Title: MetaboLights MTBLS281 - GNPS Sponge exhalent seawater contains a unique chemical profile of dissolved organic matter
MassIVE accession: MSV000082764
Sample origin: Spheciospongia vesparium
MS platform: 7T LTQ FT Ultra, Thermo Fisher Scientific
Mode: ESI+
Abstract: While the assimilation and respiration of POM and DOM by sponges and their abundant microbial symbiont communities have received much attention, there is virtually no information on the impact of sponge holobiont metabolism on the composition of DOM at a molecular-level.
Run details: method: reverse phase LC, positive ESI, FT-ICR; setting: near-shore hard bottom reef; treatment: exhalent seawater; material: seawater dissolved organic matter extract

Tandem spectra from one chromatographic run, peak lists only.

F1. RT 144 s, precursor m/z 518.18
+++ (>50%) at m/z 500.120.
++ (15-50%) at m/z 472.108.
+ (<15%) at m/z 388.075,389.119,474.278,482.121,499.068,501.179.

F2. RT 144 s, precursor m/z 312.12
+++ (>50%) at m/z 294.121.
++ (15-50%) at m/z 266.093,268.148,295.113.
+ (<15%) at m/z 250.109,252.073,253.012,267.044,276.113,277.010.

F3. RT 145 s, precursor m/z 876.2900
+++ (>50%) at m/z 858.195.
++ (15-50%) at m/z 574.061,590.069,638.486,743.224,832.211,843.267.
+ (<15%) at m/z 513.521,684.165,755.228.

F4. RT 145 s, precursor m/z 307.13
+++ (>50%) at m/z 289.094,307.126.
++ (15-50%) at m/z 263.142,288.137,290.115.
+ (<15%) at m/z 245.133,247.125,261.180,262.025,271.144.

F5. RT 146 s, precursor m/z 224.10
+++ (>50%) at m/z 206.059.
++ (15-50%) at m/z 178.060,180.066,205.012,207.071.
+ (<15%) at m/z 100.895,137.974,164.038,179.067,196.070.

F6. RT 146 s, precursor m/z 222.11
+++ (>50%) at m/z 204.128.
++ (15-50%) at m/z 146.071,147.992,156.086,205.094.
+ (<15%) at m/z 162.008,176.042,178.092,180.131,194.131.

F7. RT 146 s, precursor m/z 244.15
+++ (>50%) at m/z 225.972.
++ (15-50%) at m/z 184.005,208.044.
+ (<15%) at m/z 166.102,170.154,198.074,200.051,216.018,227.064,235.100.

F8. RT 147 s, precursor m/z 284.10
+++ (>50%) at m/z 151.906,266.136.
++ (15-50%) at m/z 238.055,265.122.
+ (<15%) at m/z 224.105,237.109,239.216,240.217,248.065,267.015.

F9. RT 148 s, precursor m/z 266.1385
+++ (>50%) at m/z 248.092.
++ (15-50%) at m/z 194.062,206.077,220.156,222.106,248.992,266.138.
+ (<15%) at m/z 221.017,230.075,238.163.

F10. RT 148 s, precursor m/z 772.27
+++ (>50%) at m/z 754.003.
++ (15-50%) at m/z 456.320,682.019,692.183,710.276,728.401,736.721,741.385.
+ (<15%) at m/z 504.110,755.219.

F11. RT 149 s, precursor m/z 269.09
+++ (>50%) at m/z 251.029.
++ (15-50%) at m/z 136.993,223.113,225.183,233.045,250.124,252.036.
+ (<15%) at m/z 209.039,210.025,223.992.

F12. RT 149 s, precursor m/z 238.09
+++ (>50%) at m/z 220.057.
++ (15-50%) at m/z 146.880,176.001.
+ (<15%) at m/z 145.956,178.020,179.013,192.054,194.052,219.073,220.965.

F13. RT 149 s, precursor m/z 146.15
+++ (>50%) at m/z 85.966,128.020.
+ (<15%) at m/z 99.959.

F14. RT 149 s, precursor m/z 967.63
+++ (>50%) at m/z 805.161,930.930,949.236.
++ (15-50%) at m/z 415.984,445.673,451.433,486.227,735.077,755.648,799.309.

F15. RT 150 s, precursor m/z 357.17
+++ (>50%) at m/z 254.132.
++ (15-50%) at m/z 339.086.
+ (<15%) at m/z 225.142,268.174,286.075,293.133,298.083,311.075,313.112,340.134.

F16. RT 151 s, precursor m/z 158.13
+++ (>50%) at m/z 98.005,98.880,116.852,139.970.
++ (15-50%) at m/z 115.912,141.013.
+ (<15%) at m/z 59.895,101.927.

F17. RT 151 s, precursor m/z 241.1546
+++ (>50%) at m/z 223.060.
++ (15-50%) at m/z 128.014,180.998,195.028,196.024,223.959.
+ (<15%) at m/z 144.029,167.063,197.053,213.095.

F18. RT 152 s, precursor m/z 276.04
+++ (>50%) at m/z 258.094.
++ (15-50%) at m/z 216.005,230.116,231.022,232.044,257.084,259.120.
+ (<15%) at m/z 214.150,240.123,248.075.

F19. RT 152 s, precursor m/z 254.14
+++ (>50%) at m/z 236.099.
++ (15-50%) at m/z 194.150,208.129,237.103.
+ (<15%) at m/z 180.107,192.115,210.173,218.138,226.110,235.181.

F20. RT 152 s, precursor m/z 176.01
+++ (>50%) at m/z 130.038,148.020,157.970.
++ (15-50%) at m/z 127.926,133.899,157.052,158.973.
+ (<15%) at m/z 102.038,131.019,144.068.

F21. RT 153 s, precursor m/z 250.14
+++ (>50%) at m/z 231.988.
++ (15-50%) at m/z 204.084,205.995,233.066.
+ (<15%) at m/z 174.054,188.014,189.038,190.053,208.044,213.963.

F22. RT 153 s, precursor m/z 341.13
+++ (>50%) at m/z 323.105.
++ (15-50%) at m/z 295.133,297.067,324.070.
+ (<15%) at m/z 250.964,279.208,296.161,305.073,313.172,322.249.

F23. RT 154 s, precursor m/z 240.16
+++ (>50%) at m/z 222.090.
++ (15-50%) at m/z 150.008,180.005,194.069.
+ (<15%) at m/z 148.081,165.980,182.107,196.080,208.127,223.032.

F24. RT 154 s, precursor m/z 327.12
+++ (>50%) at m/z 309.081.
++ (15-50%) at m/z 310.101.
+ (<15%) at m/z 265.133,266.149,267.139,281.062,282.210,283.154,291.021.

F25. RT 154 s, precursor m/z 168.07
+++ (>50%) at m/z 125.907,149.971,168.072.
++ (15-50%) at m/z 139.981.
+ (<15%) at m/z 109.912,111.937,122.032,125.035,138.957,150.980.

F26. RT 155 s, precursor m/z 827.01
+++ (>50%) at m/z 808.155.
++ (15-50%) at m/z 783.339,808.852.
+ (<15%) at m/z 350.158,437.225,665.005,698.069,737.148,790.269,810.202.

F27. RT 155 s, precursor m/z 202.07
+++ (>50%) at m/z 184.043,186.983.
++ (15-50%) at m/z 142.039,155.988,185.971.
+ (<15%) at m/z 143.021,169.040,170.102,174.125,185.006.

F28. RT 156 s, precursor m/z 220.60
+++ (>50%) at m/z 202.036,202.997.
++ (15-50%) at m/z 174.053,174.954,176.057,176.956,177.947,191.964,193.148,204.027.

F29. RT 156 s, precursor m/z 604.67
+++ (>50%) at m/z 586.154,587.180.
++ (15-50%) at m/z 560.070,561.115,588.203.
+ (<15%) at m/z 397.146,558.080,568.105,568.946,595.168.

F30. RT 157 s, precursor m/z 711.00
+++ (>50%) at m/z 692.126,693.144.
++ (15-50%) at m/z 630.321,666.176,667.116,675.135,694.141,701.116.
+ (<15%) at m/z 676.205,679.172.

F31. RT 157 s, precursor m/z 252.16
+++ (>50%) at m/z 234.082.
++ (15-50%) at m/z 180.019,192.055,206.074,208.070,235.081.
+ (<15%) at m/z 190.085,194.125,207.140,216.087.

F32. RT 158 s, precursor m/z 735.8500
+++ (>50%) at m/z 717.193,718.113.
++ (15-50%) at m/z 690.353,692.387.
+ (<15%) at m/z 467.020,516.722,675.256,676.028,699.115,726.667.

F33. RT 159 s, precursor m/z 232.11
+++ (>50%) at m/z 196.041,214.065.
++ (15-50%) at m/z 123.928,185.939,203.986.
+ (<15%) at m/z 109.949,167.964,178.107,188.091,214.947.

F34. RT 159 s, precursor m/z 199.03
+++ (>50%) at m/z 181.061.
++ (15-50%) at m/z 82.944,96.978,114.044,121.006,157.927,180.104,182.068.
+ (<15%) at m/z 124.944,153.099.

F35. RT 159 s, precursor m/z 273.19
+++ (>50%) at m/z 172.083,255.105.
++ (15-50%) at m/z 214.174.
+ (<15%) at m/z 154.095,211.140,213.133,227.054,229.068,245.162,256.063.

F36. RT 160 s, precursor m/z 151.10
+++ (>50%) at m/z 88.899,132.988.
++ (15-50%) at m/z 109.930.
+ (<15%) at m/z 107.005,109.039,123.001.

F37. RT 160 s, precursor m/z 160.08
+++ (>50%) at m/z 141.960,160.082.
++ (15-50%) at m/z 114.078,127.974.
+ (<15%) at m/z 86.109,96.066,100.017,118.989,124.017,132.023.

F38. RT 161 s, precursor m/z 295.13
+++ (>50%) at m/z 277.004.
++ (15-50%) at m/z 249.090,251.099,276.053,278.075.
+ (<15%) at m/z 233.032,234.077,235.072,236.028,250.054.

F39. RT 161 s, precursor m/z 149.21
+++ (>50%) at m/z 131.070.
++ (15-50%) at m/z 107.053,108.111,121.027,128.042,132.099,133.059.
+ (<15%) at m/z 86.924,93.078,119.123.

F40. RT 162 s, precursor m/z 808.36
+++ (>50%) at m/z 790.157.
++ (15-50%) at m/z 605.340.
+ (<15%) at m/z 333.147,516.047,746.026,764.094,772.146,786.543,798.399.

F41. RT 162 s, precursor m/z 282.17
+++ (>50%) at m/z 264.030.
+ (<15%) at m/z 220.088,221.986,236.065,238.126,246.048,265.029.

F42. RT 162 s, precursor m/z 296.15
+++ (>50%) at m/z 278.061.
++ (15-50%) at m/z 250.032,252.057,278.995.
+ (<15%) at m/z 234.074,235.979,251.009,260.059,268.008,277.126.

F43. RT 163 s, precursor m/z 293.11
+++ (>50%) at m/z 275.136.
++ (15-50%) at m/z 247.058,249.100,274.125,276.052.
+ (<15%) at m/z 232.059,233.179,234.127,248.119,257.021.

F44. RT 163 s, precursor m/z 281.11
+++ (>50%) at m/z 263.079.
++ (15-50%) at m/z 235.103,237.071,245.048,262.069.
+ (<15%) at m/z 120.096,219.031,220.078,221.016,264.017.

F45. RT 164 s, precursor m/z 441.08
+++ (>50%) at m/z 422.253,423.087.
++ (15-50%) at m/z 396.141,397.092,405.023,424.099.
+ (<15%) at m/z 378.113,379.148,395.100,404.053.

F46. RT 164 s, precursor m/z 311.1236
+++ (>50%) at m/z 293.071.
++ (15-50%) at m/z 265.126,267.085,294.027.
+ (<15%) at m/z 249.057,251.039,266.028,275.055,283.158.

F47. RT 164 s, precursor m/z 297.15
+++ (>50%) at m/z 279.087.
++ (15-50%) at m/z 280.045.
+ (<15%) at m/z 233.131,235.066,237.122,251.067,252.121,253.114,261.089,278.183.

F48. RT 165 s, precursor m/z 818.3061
+++ (>50%) at m/z 632.107.
++ (15-50%) at m/z 614.071.
+ (<15%) at m/z 356.125,374.142,485.166,503.018,596.005,604.167,800.111.

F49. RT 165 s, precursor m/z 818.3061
+++ (>50%) at m/z 632.055,633.128.
++ (15-50%) at m/z 374.038,614.186,801.076.
+ (<15%) at m/z 375.193,486.175,597.222,615.084,802.155.

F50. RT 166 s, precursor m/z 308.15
+++ (>50%) at m/z 290.110.
++ (15-50%) at m/z 261.981,289.128,291.036.
+ (<15%) at m/z 246.082,248.042,263.059,264.043,272.042,280.089.

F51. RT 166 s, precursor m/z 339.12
+++ (>50%) at m/z 321.114.
++ (15-50%) at m/z 293.050,322.042.
+ (<15%) at m/z 277.094,278.148,279.185,294.170,295.107,303.023,320.101.

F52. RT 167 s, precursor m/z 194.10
+++ (>50%) at m/z 175.993.
++ (15-50%) at m/z 148.061,148.979,152.036,166.020,177.037,179.029.
+ (<15%) at m/z 149.936,151.142,152.940.

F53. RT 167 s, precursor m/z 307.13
+++ (>50%) at m/z 289.123.
++ (15-50%) at m/z 261.086,262.110,288.125,290.112.
+ (<15%) at m/z 245.184,247.139,263.170,271.033,279.117.

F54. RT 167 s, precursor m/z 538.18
+++ (>50%) at m/z 333.936,520.134.
++ (15-50%) at m/z 409.024,494.096,521.124.
+ (<15%) at m/z 476.111,492.106,502.358,503.043,519.299.

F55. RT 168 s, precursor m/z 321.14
+++ (>50%) at m/z 303.096.
++ (15-50%) at m/z 277.087,304.123,321.143.
+ (<15%) at m/z 259.202,261.269,275.027,276.193,285.178,293.158.

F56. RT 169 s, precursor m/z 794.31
+++ (>50%) at m/z 776.243.
++ (15-50%) at m/z 715.128,750.397,758.129.
+ (<15%) at m/z 379.066,381.148,394.914,515.199,595.485,732.187.

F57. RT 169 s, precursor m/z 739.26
+++ (>50%) at m/z 721.161.
++ (15-50%) at m/z 677.331,720.434,722.250,729.739.
+ (<15%) at m/z 507.187,632.496,657.260,695.372,712.417.

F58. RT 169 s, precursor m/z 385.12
+++ (>50%) at m/z 367.055.
++ (15-50%) at m/z 341.136,368.101.
+ (<15%) at m/z 323.201,339.082,340.158,349.110.

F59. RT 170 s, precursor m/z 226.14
+++ (>50%) at m/z 208.023.
++ (15-50%) at m/z 180.053,209.134.
+ (<15%) at m/z 166.068,183.987,190.071,197.972.

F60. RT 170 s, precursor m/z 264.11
+++ (>50%) at m/z 220.026,246.034.
++ (15-50%) at m/z 162.121,218.060,219.045,246.961.
+ (<15%) at m/z 202.108,204.063,216.163,228.060.

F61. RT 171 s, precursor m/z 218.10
+++ (>50%) at m/z 200.022.
++ (15-50%) at m/z 128.062,168.001,171.988,185.991,190.078.
+ (<15%) at m/z 158.045,159.069,176.073,200.911.

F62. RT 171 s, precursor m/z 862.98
+++ (>50%) at m/z 844.130.
++ (15-50%) at m/z 492.371,548.082,556.348,607.224,721.407,817.395,818.505,825.997,845.177.

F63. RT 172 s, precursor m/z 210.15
+++ (>50%) at m/z 192.028.
++ (15-50%) at m/z 149.985,163.986,193.024.
+ (<15%) at m/z 137.916,151.176,151.940,166.000,168.165,182.095.

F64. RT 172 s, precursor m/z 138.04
+++ (>50%) at m/z 120.000,120.897.
++ (15-50%) at m/z 95.896,109.923.
+ (<15%) at m/z 68.993,94.875,96.947,111.038,129.846.

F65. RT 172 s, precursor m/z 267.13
+++ (>50%) at m/z 249.097.
+ (<15%) at m/z 205.039,207.023,221.058,223.053,231.011,239.109,249.987,257.869.

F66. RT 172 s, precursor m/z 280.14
+++ (>50%) at m/z 164.018,261.973.
++ (15-50%) at m/z 280.139.
+ (<15%) at m/z 218.031,220.126,234.041,236.103,244.144,252.137,263.077.

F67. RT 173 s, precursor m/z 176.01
+++ (>50%) at m/z 144.074,157.982.
++ (15-50%) at m/z 127.097,129.965,158.985.
+ (<15%) at m/z 109.016,134.010,148.091,153.076,157.028.

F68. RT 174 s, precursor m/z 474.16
+++ (>50%) at m/z 456.135.
++ (15-50%) at m/z 430.139,438.053,455.130,457.030.
+ (<15%) at m/z 413.159,428.255,429.203,439.014,464.755.

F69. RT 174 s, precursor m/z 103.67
+++ (>50%) at m/z 84.900,86.010.
++ (15-50%) at m/z 57.933,72.917.
+ (<15%) at m/z 60.932,61.990,76.110,82.985,91.069.

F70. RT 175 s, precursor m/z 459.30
+++ (>50%) at m/z 441.059.
++ (15-50%) at m/z 442.061.
+ (<15%) at m/z 398.225,400.239,413.184,414.154,415.153,416.258,422.924,423.980.

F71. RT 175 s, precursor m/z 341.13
+++ (>50%) at m/z 323.069.
+ (<15%) at m/z 279.080,295.116,296.120,297.117,305.062,324.034.

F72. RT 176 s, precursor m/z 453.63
+++ (>50%) at m/z 435.085,436.128.
++ (15-50%) at m/z 409.064.
+ (<15%) at m/z 391.209,392.042,408.087,410.021,417.191,418.020,437.137.

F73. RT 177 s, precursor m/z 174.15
+++ (>50%) at m/z 59.888,155.951.
++ (15-50%) at m/z 141.996,156.971.
+ (<15%) at m/z 57.977,113.978,115.020,128.018,131.983,151.000.

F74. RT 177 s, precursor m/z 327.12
+++ (>50%) at m/z 309.040.
++ (15-50%) at m/z 309.998.
+ (<15%) at m/z 263.033,265.062,266.992,281.056,281.972,283.125,291.035,308.109.

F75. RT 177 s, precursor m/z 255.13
+++ (>50%) at m/z 237.104.
++ (15-50%) at m/z 209.100,236.114,238.042.
+ (<15%) at m/z 195.102,210.112,211.024,219.137,223.079,227.140.

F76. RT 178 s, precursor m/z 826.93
+++ (>50%) at m/z 764.241,808.159,809.320.
++ (15-50%) at m/z 720.236,747.196,754.145,768.491,774.807,791.198,792.384.

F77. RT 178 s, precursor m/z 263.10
+++ (>50%) at m/z 245.115.
++ (15-50%) at m/z 147.972,217.012,218.042,219.143,244.079,246.041.
+ (<15%) at m/z 147.007,176.105,203.100.

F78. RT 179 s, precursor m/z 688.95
+++ (>50%) at m/z 670.162,671.214.
++ (15-50%) at m/z 643.122,644.038,652.150.
+ (<15%) at m/z 559.222,564.958,610.274,645.303,672.892.

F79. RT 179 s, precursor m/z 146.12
+++ (>50%) at m/z 99.967.
++ (15-50%) at m/z 128.030,128.955.
+ (<15%) at m/z 71.894,86.008.

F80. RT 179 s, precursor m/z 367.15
+++ (>50%) at m/z 349.079.
++ (15-50%) at m/z 229.019,247.016,331.137,350.118.
+ (<15%) at m/z 271.122,305.161,321.102,323.037,348.124.

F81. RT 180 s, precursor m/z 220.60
+++ (>50%) at m/z 202.074,202.995.
++ (15-50%) at m/z 176.033,177.077.
+ (<15%) at m/z 174.090,174.943,178.094,179.006,192.030,204.110.

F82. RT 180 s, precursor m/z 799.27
+++ (>50%) at m/z 781.164.
++ (15-50%) at m/z 377.237,503.505,638.700,754.996,769.238,780.291.
+ (<15%) at m/z 434.146,580.577,712.533.

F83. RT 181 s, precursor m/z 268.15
+++ (>50%) at m/z 250.104.
++ (15-50%) at m/z 208.074,222.151,251.087.
+ (<15%) at m/z 182.001,206.144,209.089,224.143,232.102,240.169.

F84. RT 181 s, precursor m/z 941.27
+++ (>50%) at m/z 723.185,897.163,908.563,922.522,923.249.
++ (15-50%) at m/z 653.436,836.965,854.017,879.366,921.695.

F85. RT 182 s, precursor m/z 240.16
+++ (>50%) at m/z 222.087,240.158.
++ (15-50%) at m/z 180.172,194.102.
+ (<15%) at m/z 182.018,195.123,196.031,204.100,212.090,223.041.

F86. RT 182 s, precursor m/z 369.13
+++ (>50%) at m/z 351.147.
++ (15-50%) at m/z 350.184,352.103.
+ (<15%) at m/z 307.207,308.192,322.280,323.129,324.130,325.234,333.154.

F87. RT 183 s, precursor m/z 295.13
+++ (>50%) at m/z 277.065.
++ (15-50%) at m/z 276.123.
+ (<15%) at m/z 147.965,233.077,235.111,249.149,250.119,251.049,259.015,278.051.

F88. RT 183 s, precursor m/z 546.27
+++ (>50%) at m/z 528.153,537.581.
++ (15-50%) at m/z 327.072,426.130,502.199,510.077,511.102,529.097.
+ (<15%) at m/z 432.371,522.306.

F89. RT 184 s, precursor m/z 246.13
+++ (>50%) at m/z 228.074.
++ (15-50%) at m/z 160.002,186.098,200.097,229.007.
+ (<15%) at m/z 123.935,156.079,202.214,210.080,218.055.

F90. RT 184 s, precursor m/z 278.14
+++ (>50%) at m/z 260.106.
+ (<15%) at m/z 216.199,218.211,232.086,233.143,234.109,242.085,250.099,261.045.

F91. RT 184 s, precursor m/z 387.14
+++ (>50%) at m/z 369.095.
++ (15-50%) at m/z 343.155,351.108,369.932.
+ (<15%) at m/z 325.145,327.101,341.072,359.406,378.186,387.141.

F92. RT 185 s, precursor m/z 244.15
+++ (>50%) at m/z 226.065.
+ (<15%) at m/z 168.119,182.019,183.974,197.019,198.005,199.038,199.938,207.987,226.877.

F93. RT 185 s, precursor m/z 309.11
+++ (>50%) at m/z 291.130.
++ (15-50%) at m/z 261.069,265.123,290.090.
+ (<15%) at m/z 247.056,248.183,249.097,263.096,264.054,292.080.

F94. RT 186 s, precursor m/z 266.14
+++ (>50%) at m/z 248.143.
++ (15-50%) at m/z 220.029,222.107.
+ (<15%) at m/z 166.021,193.981,204.142,206.097,230.103,238.202,249.003.

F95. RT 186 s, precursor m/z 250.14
+++ (>50%) at m/z 232.134.
+ (<15%) at m/z 168.992,190.109,201.113,204.126,206.122,214.110,222.030,233.012.

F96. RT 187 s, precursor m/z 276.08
+++ (>50%) at m/z 258.023.
++ (15-50%) at m/z 216.060,230.075,232.019,257.131,259.126.
+ (<15%) at m/z 213.993,231.078,240.104,248.129.

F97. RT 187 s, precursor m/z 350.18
+++ (>50%) at m/z 332.017.
++ (15-50%) at m/z 304.055,332.959.
+ (<15%) at m/z 236.113,290.147,305.136,306.097,314.182,315.059,322.033.

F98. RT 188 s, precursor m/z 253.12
+++ (>50%) at m/z 235.043.
++ (15-50%) at m/z 207.024,234.092,235.991.
+ (<15%) at m/z 193.024,194.099,208.076,209.014,217.039,225.028.

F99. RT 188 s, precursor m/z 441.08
+++ (>50%) at m/z 422.173,422.999.
++ (15-50%) at m/z 424.040.
+ (<15%) at m/z 379.154,382.057,394.022,395.333,396.118,396.990,405.059.

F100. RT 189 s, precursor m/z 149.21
+++ (>50%) at m/z 121.014,131.003.
++ (15-50%) at m/z 119.051,127.906,132.000.
+ (<15%) at m/z 93.032,102.991,106.990,112.980,115.138.
